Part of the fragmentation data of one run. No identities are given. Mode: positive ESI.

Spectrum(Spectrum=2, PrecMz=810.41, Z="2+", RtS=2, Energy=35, peaks=[(308.18, 3), (456.21, 2), (538.37, 3), (666.03, 16), (680.00, 55), (722.36, 11), (723.01, 5), (727.75, 6), (736.53, 100), (788.05, 17), (792.71, 3), (793.51, 8), (994.44, 4), (1065.48, 10), (1066.54, 4), (1164.53, 20), (1165.65, 9), (1221.51, 9), (1222.67, 4), (1358.55, 3)])

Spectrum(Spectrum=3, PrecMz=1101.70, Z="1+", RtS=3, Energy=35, peaks=[(339.20, 5), (357.32, 4), (372.21, 4), (391.26, 3), (485.34, 18), (486.23, 7), (504.25, 7), (598.47, 2), (607.28, 10), (632.41, 6), (647.33, 31), (665.28, 100), (859.15, 3), (873.63, 4), (891.30, 2), (892.24, 10), (970.55, 5), (988.31, 5), (1043.04, 8), (1043.69, 18), (1073.58, 3), (1083.63, 35)])

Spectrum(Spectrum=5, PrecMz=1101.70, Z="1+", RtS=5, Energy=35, peaks=[(339.14, 6), (372.32, 5), (391.23, 3), (485.26, 13), (486.28, 7), (504.15, 4), (514.41, 2), (536.31, 2), (598.30, 3), (607.36, 12), (619.45, 2), (647.41, 31), (665.28, 100), (745.47, 2), (833.55, 5), (873.54, 4), (891.46, 8), (892.47, 11), (970.32, 4), (988.65, 4), (1043.33, 30), (1083.66, 34)])

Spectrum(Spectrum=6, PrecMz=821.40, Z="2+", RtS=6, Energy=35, peaks=[(396.22, 23), (478.31, 34), (577.31, 20), (660.20, 27), (668.25, 27), (668.96, 33), (676.79, 23), (682.45, 76), (701.81, 26), (733.63, 40), (738.81, 34), (739.58, 23), (799.09, 24), (804.29, 75), (812.79, 100), (1133.48, 45), (1169.53, 45), (1170.48, 29), (1226.58, 61), (1227.61, 48), (1246.65, 44), (1247.68, 21)])

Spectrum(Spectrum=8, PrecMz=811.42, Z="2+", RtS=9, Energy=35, peaks=[(665.80, 4), (666.64, 15), (680.21, 53), (681.00, 14), (722.82, 16), (723.54, 4), (727.76, 5), (728.60, 5), (736.73, 100), (737.49, 32), (788.27, 18), (789.01, 8), (793.62, 11), (801.75, 6), (995.45, 3), (1065.49, 5), (1066.48, 7), (1164.52, 11), (1165.54, 17), (1166.58, 6), (1221.62, 4), (1222.61, 9)])

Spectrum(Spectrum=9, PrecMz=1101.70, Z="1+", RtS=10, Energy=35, peaks=[(339.26, 5), (391.38, 2), (485.37, 11), (486.33, 9), (504.29, 3), (514.05, 3), (607.29, 9), (619.71, 3), (632.28, 2), (637.43, 2), (647.36, 29), (665.25, 100), (745.27, 3), (834.40, 2), (859.40, 2), (891.35, 7), (892.37, 6), (970.45, 3), (1043.48, 15), (1073.62, 5), (1083.63, 28)])

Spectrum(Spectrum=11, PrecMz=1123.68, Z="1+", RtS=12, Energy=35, peaks=[(863.45, 3), (994.59, 8), (1037.63, 4), (1065.59, 100), (1066.65, 3), (1095.58, 4), (1105.64, 25)])

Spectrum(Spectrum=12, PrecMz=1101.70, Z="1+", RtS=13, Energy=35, peaks=[(339.22, 3), (391.07, 4), (485.29, 19), (486.37, 7), (504.32, 4), (514.25, 2), (598.37, 4), (607.42, 10), (632.29, 4), (647.35, 35), (665.30, 100), (745.38, 2), (816.43, 3), (833.16, 2), (874.77, 3), (891.37, 8), (892.50, 4), (970.38, 6), (988.50, 6), (1043.42, 21), (1073.37, 2), (1083.60, 29)])

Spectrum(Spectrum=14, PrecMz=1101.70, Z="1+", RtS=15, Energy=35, peaks=[(339.18, 4), (372.25, 4), (391.28, 2), (485.23, 17), (486.23, 7), (504.30, 5), (536.16, 2), (598.45, 3), (607.35, 11), (637.31, 2), (647.28, 31), (665.27, 100), (777.09, 3), (834.57, 3), (859.49, 2), (873.79, 2), (891.48, 6), (892.59, 4), (970.47, 5), (1043.42, 15), (1073.71, 2), (1083.66, 27)])

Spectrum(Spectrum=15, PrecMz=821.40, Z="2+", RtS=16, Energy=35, peaks=[(396.20, 18), (478.26, 18), (583.42, 16), (648.47, 21), (668.54, 41), (682.26, 43), (682.91, 36), (690.93, 38), (702.18, 20), (725.54, 23), (733.66, 30), (739.04, 42), (799.25, 30), (804.29, 50), (812.81, 100), (1133.63, 24), (1169.44, 41), (1170.53, 22), (1226.47, 45), (1227.56, 19), (1246.61, 39), (1247.61, 15)])

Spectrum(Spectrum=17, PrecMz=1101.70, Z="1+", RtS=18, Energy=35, peaks=[(339.33, 5), (391.34, 5), (485.29, 18), (486.27, 12), (504.22, 3), (514.18, 4), (598.42, 3), (607.29, 10), (632.41, 9), (637.40, 4), (647.34, 29), (664.79, 6), (665.41, 100), (745.28, 4), (833.55, 3), (875.32, 3), (891.32, 10), (892.40, 6), (970.47, 5), (988.57, 6), (1043.36, 22), (1083.61, 22)])

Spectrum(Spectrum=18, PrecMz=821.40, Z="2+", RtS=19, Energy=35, peaks=[(478.33, 19), (668.27, 36), (668.97, 27), (677.26, 24), (682.44, 70), (691.07, 24), (725.70, 20), (733.38, 19), (739.01, 35), (747.24, 21), (798.91, 17), (799.63, 20), (804.14, 40), (805.02, 27), (812.72, 100), (813.58, 27), (1133.56, 24), (1169.55, 23), (1226.50, 43), (1227.58, 25), (1246.65, 29), (1247.67, 19)])

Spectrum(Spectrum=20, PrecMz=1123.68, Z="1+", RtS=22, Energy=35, peaks=[(863.48, 2), (994.57, 8), (1037.61, 4), (1065.62, 100), (1066.70, 5), (1095.64, 4), (1105.64, 25)])

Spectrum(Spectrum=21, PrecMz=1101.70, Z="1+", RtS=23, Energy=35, peaks=[(339.39, 4), (372.49, 2), (391.25, 4), (485.26, 18), (486.26, 11), (504.37, 5), (598.48, 3), (607.28, 12), (632.45, 3), (647.40, 20), (665.25, 100), (833.73, 2), (891.42, 5), (892.44, 3), (970.62, 4), (988.56, 4), (1042.87, 4), (1043.53, 21), (1083.63, 32)])

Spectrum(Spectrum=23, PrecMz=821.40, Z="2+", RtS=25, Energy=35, peaks=[(396.34, 22), (478.26, 26), (668.52, 55), (677.08, 27), (682.51, 78), (690.86, 17), (693.65, 22), (724.79, 27), (733.76, 28), (739.11, 46), (803.82, 21), (804.58, 47), (812.63, 100), (1070.42, 22), (1133.49, 46), (1134.62, 19), (1169.47, 50), (1170.53, 24), (1226.48, 52), (1227.54, 28), (1246.59, 57), (1247.57, 22)])

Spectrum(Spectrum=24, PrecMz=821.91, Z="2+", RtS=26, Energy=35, peaks=[(478.25, 24), (648.31, 24), (668.47, 54), (682.33, 72), (682.98, 30), (725.17, 42), (733.59, 33), (739.07, 54), (747.66, 19), (799.25, 27), (804.13, 62), (805.07, 43), (812.65, 100), (813.52, 40), (962.59, 17), (1133.56, 26), (1169.48, 36), (1170.52, 26), (1226.39, 42), (1227.51, 17), (1246.65, 40), (1247.70, 20)])

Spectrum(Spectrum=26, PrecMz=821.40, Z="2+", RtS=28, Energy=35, peaks=[(478.26, 23), (668.58, 59), (676.88, 15), (682.58, 80), (691.03, 30), (725.18, 20), (733.30, 18), (734.04, 15), (739.17, 47), (799.14, 28), (804.18, 42), (804.84, 25), (812.75, 100), (813.56, 36), (1133.51, 27), (1134.54, 18), (1169.51, 33), (1170.51, 20), (1226.47, 29), (1227.50, 24), (1246.58, 33), (1247.52, 22)])

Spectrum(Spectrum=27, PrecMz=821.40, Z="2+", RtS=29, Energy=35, peaks=[(478.43, 36), (648.15, 25), (668.54, 82), (677.07, 42), (682.52, 67), (691.15, 31), (725.08, 48), (733.48, 32), (738.72, 54), (739.45, 26), (747.55, 33), (799.14, 44), (804.14, 69), (804.94, 25), (812.63, 100), (1133.52, 46), (1169.55, 50), (1170.69, 38), (1226.55, 64), (1227.52, 42), (1246.62, 48), (1247.66, 32)])

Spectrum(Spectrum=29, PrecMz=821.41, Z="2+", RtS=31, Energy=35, peaks=[(478.20, 39), (577.30, 29), (660.24, 26), (668.30, 63), (668.95, 31), (676.95, 35), (682.28, 56), (682.88, 37), (702.08, 40), (724.88, 41), (733.56, 48), (739.07, 72), (799.07, 31), (804.28, 100), (812.61, 97), (962.57, 28), (1070.64, 29), (1133.57, 49), (1169.46, 45), (1226.49, 63), (1227.64, 31), (1246.65, 52)])

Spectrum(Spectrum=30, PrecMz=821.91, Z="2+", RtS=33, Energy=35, peaks=[(478.27, 24), (668.56, 41), (676.97, 18), (682.33, 51), (683.02, 25), (691.54, 25), (702.56, 17), (725.02, 21), (733.63, 22), (739.07, 39), (799.13, 36), (804.25, 39), (805.03, 29), (812.71, 100), (813.61, 31), (1070.41, 18), (1133.56, 27), (1169.53, 29), (1226.48, 35), (1227.57, 19), (1246.54, 24), (1247.59, 26)])

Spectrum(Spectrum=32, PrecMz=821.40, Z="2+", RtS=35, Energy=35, peaks=[(478.32, 19), (659.92, 18), (668.55, 50), (673.87, 23), (677.08, 31), (682.44, 98), (691.04, 20), (701.91, 22), (725.00, 20), (733.57, 29), (738.93, 34), (798.87, 18), (803.92, 29), (804.53, 52), (812.69, 100), (1133.52, 33), (1169.45, 37), (1170.53, 20), (1226.46, 51), (1227.45, 22), (1246.62, 28), (1247.66, 29)])

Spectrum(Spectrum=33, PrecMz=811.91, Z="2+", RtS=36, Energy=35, peaks=[(666.12, 9), (667.02, 13), (680.24, 23), (680.90, 48), (723.29, 21), (728.21, 8), (736.84, 38), (737.51, 100), (738.43, 9), (788.89, 19), (789.59, 6), (794.00, 7), (802.63, 7), (1065.41, 5), (1066.62, 9), (1067.52, 8), (1164.66, 7), (1165.50, 11), (1166.50, 16), (1167.52, 5), (1222.61, 6), (1223.70, 9)])

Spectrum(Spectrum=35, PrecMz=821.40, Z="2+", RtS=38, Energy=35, peaks=[(396.33, 24), (478.29, 36), (668.28, 59), (668.93, 34), (682.51, 96), (690.86, 27), (693.35, 24), (725.05, 28), (733.72, 41), (738.89, 53), (747.25, 23), (799.17, 42), (804.22, 70), (804.97, 24), (812.74, 100), (813.49, 23), (1133.45, 55), (1169.55, 59), (1170.52, 28), (1226.52, 68), (1227.58, 37), (1246.61, 47)])

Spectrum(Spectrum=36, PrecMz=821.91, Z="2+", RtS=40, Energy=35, peaks=[(478.25, 20), (648.38, 17), (668.55, 65), (676.86, 21), (682.52, 85), (702.13, 23), (724.71, 15), (733.58, 22), (739.08, 50), (799.16, 23), (804.22, 52), (804.97, 30), (812.79, 100), (813.49, 23), (962.46, 16), (1133.54, 33), (1169.50, 33), (1170.53, 19), (1226.61, 38), (1227.59, 29), (1246.65, 27), (1247.58, 18)])

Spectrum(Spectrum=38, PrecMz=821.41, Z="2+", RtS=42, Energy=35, peaks=[(478.25, 22), (648.36, 21), (668.51, 63), (673.94, 16), (676.89, 18), (677.55, 16), (682.19, 53), (682.98, 31), (690.83, 25), (733.67, 28), (739.04, 32), (804.16, 62), (812.68, 100), (813.59, 18), (1133.48, 31), (1134.53, 21), (1169.43, 38), (1170.58, 20), (1226.48, 49), (1227.54, 26), (1246.62, 44), (1247.59, 25)])

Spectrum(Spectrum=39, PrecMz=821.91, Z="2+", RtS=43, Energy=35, peaks=[(478.31, 26), (583.34, 15), (668.26, 32), (668.97, 42), (677.17, 26), (682.52, 93), (725.15, 36), (733.67, 32), (739.04, 34), (799.21, 28), (804.26, 47), (804.92, 17), (812.77, 100), (813.48, 27), (1133.49, 27), (1134.53, 18), (1169.54, 31), (1170.60, 17), (1226.57, 57), (1227.66, 25), (1246.55, 40), (1247.61, 23)])

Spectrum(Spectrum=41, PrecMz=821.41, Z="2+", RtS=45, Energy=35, peaks=[(478.37, 20), (648.43, 17), (668.57, 47), (677.12, 29), (682.54, 72), (725.50, 22), (733.76, 31), (738.78, 24), (739.43, 23), (799.64, 24), (804.24, 38), (804.86, 22), (812.73, 100), (813.65, 36), (1133.62, 29), (1134.56, 17), (1169.47, 39), (1170.51, 20), (1226.54, 51), (1227.53, 26), (1246.59, 36), (1247.58, 19)])

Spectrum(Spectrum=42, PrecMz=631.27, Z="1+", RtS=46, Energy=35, peaks=[(335.06, 3), (365.37, 8), (387.31, 6), (403.19, 4), (419.17, 3), (567.23, 5), (599.23, 100)])

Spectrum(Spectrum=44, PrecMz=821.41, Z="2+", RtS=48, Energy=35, peaks=[(648.40, 25), (668.35, 55), (668.97, 30), (677.15, 45), (682.23, 76), (682.93, 40), (701.99, 37), (725.09, 37), (733.56, 32), (738.79, 36), (739.44, 25), (799.34, 30), (804.59, 78), (812.39, 69), (813.04, 100), (1133.56, 56), (1169.50, 55), (1170.69, 33), (1226.57, 75), (1227.52, 39), (1246.65, 63), (1247.64, 25)])

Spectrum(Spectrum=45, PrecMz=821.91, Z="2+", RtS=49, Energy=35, peaks=[(478.26, 18), (648.26, 14), (668.50, 53), (669.66, 15), (677.13, 24), (682.54, 76), (702.23, 18), (724.82, 14), (733.60, 24), (738.85, 35), (739.58, 21), (799.14, 30), (803.81, 19), (804.63, 50), (812.69, 100), (813.42, 23), (1133.55, 30), (1169.49, 26), (1170.51, 14), (1226.54, 33), (1227.52, 20), (1246.64, 24)])

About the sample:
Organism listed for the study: Hevea brasiliensis
MS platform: LTQ-FT (Thermo Fisher Scientific)
Sample: tissue: leaf; organism: Hevea brasiliensis; isolate: KDRI2022_MSR1_SSP002
Project: Hevea brasiliensis leaf metabolite analysis
Repository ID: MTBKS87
